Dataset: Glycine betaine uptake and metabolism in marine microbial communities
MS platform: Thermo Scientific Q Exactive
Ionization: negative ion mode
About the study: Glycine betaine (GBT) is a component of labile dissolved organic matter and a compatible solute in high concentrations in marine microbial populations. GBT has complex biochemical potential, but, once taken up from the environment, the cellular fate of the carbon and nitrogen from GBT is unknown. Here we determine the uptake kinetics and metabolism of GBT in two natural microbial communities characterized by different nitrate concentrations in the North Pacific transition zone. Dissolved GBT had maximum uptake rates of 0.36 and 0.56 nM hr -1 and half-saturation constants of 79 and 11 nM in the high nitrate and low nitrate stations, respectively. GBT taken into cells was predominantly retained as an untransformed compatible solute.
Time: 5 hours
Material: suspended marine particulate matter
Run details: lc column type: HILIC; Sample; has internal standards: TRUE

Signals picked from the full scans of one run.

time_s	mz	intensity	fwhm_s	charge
450	60.869	6.3e5	19	-
451	61.017	5.8e5	7	-
452	114.018	2.3e5	20	-
452	87.007	1.6e5	40	-
453	102.055	1.6e5	17	-
456	121.028	2.6e5	9	-
456	88.003	1.8e5	95	-
456	72.008	1.8e5	27	-
456	96.959	1.6e5	35	-
456	154.086	1.1e5	11	-
457	145.051	9.6e5	10	-
457	120.055	8.2e5	4	-
457	130.040	7.4e5	6	-
457	157.051	7.3e5	5	-
457	171.067	6.7e5	6	-
457	105.045	6.7e5	4	-
457	118.040	6.6e5	6	-
457	131.035	6.2e5	5	-
457	121.051	6.0e5	10	-
457	148.050	5.8e5	7	-
457	123.055	5.3e5	4	-
457	136.050	5.2e5	12	-
457	159.067	5.0e5	9	-
457	163.061	4.8e5	15	-
457	134.035	4.7e5	17	-
457	186.078	4.4e5	7	-
457	150.066	4.4e5	7	-
457	147.067	3.8e5	9	-
457	175.062	3.5e5	6	-
457	188.092	1.1e5	12	-
458	133.051	4.0e5	11	-
459	308.676	5.5e5	55	-
459	252.884	1.5e5	22	-
460	138.066	2.9e5	5	-
460	81.045	2.5e5	10	-
460	96.055	1.6e5	15	-
460	392.819	1.6e5	7	-
460	165.894	1.4e5	7	-
461	91.029	8.5e5	13	-
461	82.040	6.5e5	11	-
461	82.029	4.8e5	9	-
461	68.013	4.5e5	31	-
461	86.023	4.0e5	16	-
461	91.021	3.0e5	49	-
461	110.035	2.8e5	26	-
461	65.997	2.4e5	19	-
461	173.082	1.9e5	8	-
461	74.023	1.6e5	23	-
461	310.675	1.3e5	8	-
462	92.049	1.6e5	36	-
462	163.895	1.1e5	11	-
464	60.869	7.7e5	4	-
464	90.970	2.1e5	27	-
464	193.050	1.6e5	17	-
465	99.019	2.9e5	6	-
465	74.993	2.5e5	36	-
465	108.019	1.3e5	6	-
466	254.882	1.1e5	9	-
467	61.017	6.3e5	7	-
467	60.978	2.6e5	15	-
467	61.005	2.3e5	7	-
467	100.039	1.4e5	23	-
468	60.967	4.0e5	7	-
468	96.008	9.9e4	12	-
469	258.733	3.4e5	6	-
469	165.018	2.9e5	49	-
470	262.728	2.1e5	11	-
470	261.729	1.2e5	8	-
471	111.055	3.7e5	8	-
471	214.080	2.1e5	35	-
471	151.062	1.9e5	21	-
471	125.034	1.9e5	7	-
471	96.976	1.5e5	15	-
472	145.051	6.7e5	9	-
472	65.013	6.2e5	21	-
472	171.067	3.8e5	4	-
472	260.730	2.6e5	7	-
472	198.078	1.6e5	5	-
473	257.733	2.7e5	12	-
473	131.083	1.6e5	22	-
473	97.039	1.5e5	7	-
473	92.024	5.2e5	9	-
473	259.731	2.9e5	12	-
473	210.059	2.6e5	36	-
473	95.024	2.2e5	17	-
473	96.055	1.5e5	4	-
473	212.785	1.5e5	14	-
473	178.814	1.4e5	13	-
473	172.062	1.4e5	6	-
473	218.778	1.2e5	15	-
474	184.085	5.3e5	14	-
474	346.872	2.6e5	18	-
474	348.869	2.2e5	21	-
474	80.010	1.3e5	4	-
475	213.783	3.3e5	12	-
475	215.781	2.2e5	10	-
475	157.011	9.5e4	11	-
476	227.816	1.8e5	7	-
476	146.071	1.8e5	7	-
477	61.004	2.3e5	7	-
477	116.070	1.4e5	10	-
478	61.002	3.9e5	7	-
478	123.901	2.5e5	17	-
478	216.780	2.4e5	15	-
478	178.071	1.4e5	13	-
478	211.786	1.4e5	13	-
479	122.084	4.5e5	13	-
479	61.006	1.4e5	5	-
479	267.074	1.4e5	17	-
480	132.899	1.9e5	34	-
480	129.091	1.4e5	8	-
480	138.019	1.2e5	18	-
481	214.783	3.4e5	18	-
481	115.039	8.9e4	19	-
482	102.055	1.4e5	35	-
482	87.019	1.2e5	17	-
483	167.836	7.7e5	27	-
483	61.036	2.7e5	16	-
483	138.874	2.0e5	18	-
483	158.061	1.6e5	16	-
483	89.023	1.1e5	26	-
484	215.128	2.1e5	10	-
485	208.061	2.2e5	12	-
485	176.825	1.6e5	16	-
485	137.891	1.4e5	27	-
485	63.999	1.3e5	13	-
487	61.027	2.4e5	21	-
488	169.833	8.9e5	26	-
488	136.890	8.7e5	43	-
488	172.829	8.5e5	24	-
488	145.051	5.9e5	5	-
488	171.830	4.8e5	25	-
488	91.029	4.6e5	7	-
488	174.828	3.7e5	20	-
488	163.061	2.9e5	5	-
488	186.078	2.7e5	4	-
488	124.050	2.2e5	5	-
488	68.013	2.1e5	8	-
488	136.876	1.7e5	19	-
488	175.062	1.5e5	8	-
488	107.024	1.2e5	5	-
489	168.835	1.1e6	18	-
490	61.004	1.9e5	32	-
490	187.097	1.3e5	11	-
490	100.003	1.1e5	7	-
490	65.997	1.1e5	8	-
490	130.956	9.6e4	10	-
491	208.934	5.1e5	19	-
491	210.931	1.9e5	27	-
491	96.976	1.5e5	16	-
492	60.869	6.0e5	7	-
492	164.034	3.8e5	18	-
492	227.815	1.7e5	17	-
492	164.839	1.5e5	13	-
492	173.828	1.5e5	15	-
492	72.008	1.1e5	15	-
492	115.039	9.5e4	8	-
493	132.056	1.0e6	4	-
493	120.056	4.5e5	10	-
493	171.067	3.7e5	4	-
493	133.051	3.4e5	5	-
493	157.051	3.1e5	10	-
493	182.929	1.6e5	16	-
493	189.077	1.5e5	35	-
493	74.023	1.4e5	29	-
493	159.904	1.2e5	22	-
494	61.027	2.4e5	36	-
495	155.910	5.7e5	24	-
495	157.907	5.3e5	17	-
495	268.801	1.4e5	12	-
495	61.017	1.1e6	16	-
495	135.894	3.5e5	35	-
495	188.092	2.2e5	23	-
495	180.859	1.5e5	69	-
495	128.998	1.4e5	17	-
496	286.912	1.3e5	43	-
496	210.842	9.0e4	13	-
497	174.860	1.1e5	45	-
498	61.017	7.3e5	6	-
498	60.979	1.9e5	6	-
498	152.883	1.2e5	23	-
499	60.869	5.8e5	6	-
499	169.097	1.0e5	23	-
500	60.957	2.0e5	10	-
500	196.064	1.4e5	50	-
500	137.939	1.2e5	26	-
500	173.082	1.1e5	9	-
502	150.886	1.3e5	16	-
503	96.921	2.3e5	65	-
504	146.866	2.1e5	18	-
504	178.858	1.2e5	11	-
505	132.867	8.6e5	78	-
506	134.864	5.5e5	93	-
507	61.036	2.2e5	10	-
507	60.967	2.0e5	7	-
507	115.039	1.0e5	33	-
508	136.862	2.6e5	89	-
509	61.005	2.3e5	18	-
510	61.001	8.2e5	9	-
511	172.062	1.2e5	9	-
511	173.082	1.2e5	9	-
512	182.861	9.3e4	22	-
512	94.924	1.1e6	77	-
514	180.052	9.1e4	14	-
515	60.869	3.7e5	7	-
515	61.017	3.2e5	15	-
516	130.040	2.9e5	7	-
516	257.939	1.4e5	57	-
516	146.071	9.2e4	6	-
517	159.067	1.9e5	6	-
519	68.013	2.2e5	18	-
519	138.066	1.0e5	8	-
520	246.057	3.6e5	74	-
523	189.015	4.0e5	12	-
523	63.999	1.2e5	7	-
524	201.113	1.3e5	12	-
524	232.924	9.2e4	22	-
525	150.041	2.9e5	11	-
525	191.013	1.7e5	12	-
525	136.012	1.6e5	13	-
525	348.869	1.1e5	25	-
526	60.869	3.3e5	7	-
526	152.001	2.6e5	31	-
527	131.035	2.9e5	21	-
527	90.008	1.1e5	16	-
527	175.062	1.1e5	15	-
527	144.056	1.1e5	18	-
528	227.813	1.0e5	6	-
529	186.078	1.7e5	15	-
529	156.997	1.4e5	40	-
530	61.027	1.3e5	21	-
530	100.003	9.3e4	19	-
532	60.869	3.3e5	6	-
532	144.869	2.5e5	58	-
532	60.957	9.0e4	7	-
535	248.053	1.6e5	56	-
536	61.004	1.7e5	13	-
536	61.003	1.0e5	7	-
538	87.971	2.1e5	13	-
539	60.967	6.5e5	5	-
539	61.016	3.4e5	7	-
540	289.069	1.6e5	8	-
546	60.966	2.7e5	8	-
550	127.075	1.1e5	14	-
551	171.066	3.6e5	16	-
552	246.982	9.8e4	10	-
553	140.975	4.3e5	20	-
553	142.972	4.1e5	19	-
553	301.983	1.2e5	19	-
554	412.147	1.0e5	10	-
554	60.982	3.7e5	11	-
554	60.967	3.3e5	3	-
554	74.939	2.7e5	26	-
555	250.976	1.1e5	10	-
556	195.975	4.6e5	18	-
556	87.971	4.4e5	15	-
556	142.972	4.2e5	6	-
556	193.978	3.7e5	16	-
556	197.973	2.8e5	15	-
556	89.968	2.5e5	14	-
556	144.969	1.6e5	13	-
556	123.948	1.2e5	23	-
556	125.945	1.2e5	15	-
556	303.980	9.6e4	17	-
558	134.894	8.0e5	7	-
558	187.097	2.8e5	14	-
558	157.051	2.6e5	6	-
558	126.902	1.4e5	32	-
560	112.922	2.3e5	39	-
560	96.921	1.7e5	12	-
561	112.984	1.2e5	34	-
562	110.925	2.4e5	54	-
564	144.869	4.0e5	13	-
564	146.866	3.4e5	29	-
564	167.012	2.8e5	12	-
564	148.863	1.5e5	11	-
564	96.976	1.1e5	11	-
564	232.924	9.4e4	7	-
565	244.082	9.6e5	15	1
565	132.867	8.8e5	13	-
565	134.882	3.7e5	8	-
565	92.959	1.4e5	8	-
565	152.883	1.4e5	6	-
565	177.859	1.4e5	7	-
565	286.912	1.2e5	5	-
565	191.019	1.1e5	7	-
565	150.886	1.0e5	7	-
566	136.891	8.5e5	7	-
566	60.869	4.4e5	9	-
566	210.931	2.1e5	6	-
566	72.008	1.2e5	9	-
567	61.114	7.3e5	8	-
567	208.934	4.8e5	6	-
567	112.998	3.0e5	65	-
567	135.894	3.0e5	7	-
567	159.904	2.3e5	4	-
567	132.899	1.5e5	7	-
567	164.838	1.0e5	8	-
568	169.833	7.7e5	7	-
568	167.836	7.2e5	7	-
568	174.828	6.0e5	6	-
568	171.830	4.3e5	6	-
568	176.825	2.3e5	5	-
568	74.961	1.3e5	8	-
569	213.089	2.3e5	17	-
569	227.808	2.1e5	20	-
569	138.019	1.4e5	13	-
570	115.039	1.8e5	7	-
570	125.899	1.4e5	10	-
570	101.034	1.2e5	7	-
570	164.034	1.0e5	10	-
570	282.084	1.0e5	12	-
571	65.013	1.1e6	4	-
571	61.017	7.1e5	6	-
571	346.872	2.4e5	12	-
571	137.035	1.1e5	18	-
572	114.055	3.1e5	8	-
572	123.901	2.7e5	28	-
572	61.998	2.3e5	6	-
572	348.869	1.9e5	33	-
573	225.089	2.0e5	18	-
574	121.099	1.7e5	13	-
574	87.019	1.7e5	11	-
575	214.080	2.2e5	7	-
575	72.992	1.1e5	19	-
576	87.044	4.4e5	184	-
576	60.979	2.1e5	26	-
576	227.812	1.9e5	13	-
576	135.066	1.5e5	8	-
576	182.031	1.3e5	8	-
576	162.959	1.2e5	11	-
576	89.023	1.2e5	24	-
577	167.020	8.1e5	11	-
577	60.869	6.2e5	12	-
577	115.075	4.4e5	161	-
577	61.004	2.7e5	11	-
577	102.055	1.3e5	13	-
577	76.990	1.3e5	5	-
578	61.027	2.8e5	18	-
578	160.062	2.0e5	8	-
578	228.089	2.0e5	10	-
578	210.059	1.9e5	63	-
578	152.046	1.7e5	14	-
581	61.017	7.9e5	6	-
581	172.062	2.7e5	16	-
581	61.027	2.6e5	15	-
581	184.062	2.5e5	10	-
581	216.089	2.0e5	14	-
581	162.077	1.9e5	16	-
581	72.008	1.9e5	26	-
581	146.035	1.8e5	8	-
581	119.060	1.3e5	9	-
581	156.056	1.3e5	9	-
581	101.023	1.2e5	45	-
582	199.170	1.3e5	10	-
582	125.899	1.2e5	5	-
582	256.236	1.1e5	14	-
583	92.024	1.0e6	5	-
583	121.051	8.9e5	5	-
583	163.062	8.8e5	5	-
583	148.051	8.2e5	9	-
583	131.035	8.1e5	18	-
583	66.008	7.8e5	8	-
583	159.067	7.1e5	7	-
583	130.040	7.1e5	6	-
583	136.050	7.0e5	12	-
583	68.013	6.9e5	8	-
583	122.035	6.8e5	10	-
583	157.051	6.5e5	5	-
583	150.066	6.1e5	5	-
583	186.078	6.0e5	5	-
583	133.051	5.5e5	9	-
583	175.062	5.4e5	5	-
583	124.050	5.1e5	6	-
583	147.067	5.1e5	5	-
583	110.035	5.0e5	7	-
583	81.045	4.7e5	7	-
583	90.008	4.6e5	7	-
583	95.024	4.6e5	7	-
583	108.019	4.5e5	6	-
583	93.008	4.3e5	5	-
583	162.066	4.2e5	14	-
583	65.997	3.9e5	5	-
583	198.078	3.8e5	6	-
583	107.024	3.8e5	9	-
583	177.077	3.8e5	5	-
583	189.077	3.7e5	5	-
583	121.040	3.4e5	5	-
583	149.046	3.3e5	18	-
583	160.051	3.2e5	11	-
583	144.056	3.0e5	23	-
583	116.024	2.8e5	18	-
583	161.046	2.8e5	11	-
583	146.071	2.5e5	10	-
583	190.073	2.5e5	8	-
583	187.062	2.5e5	20	-
583	202.073	2.5e5	19	-
583	173.046	2.2e5	18	-
583	111.019	2.2e5	22	-
583	134.071	2.0e5	8	-
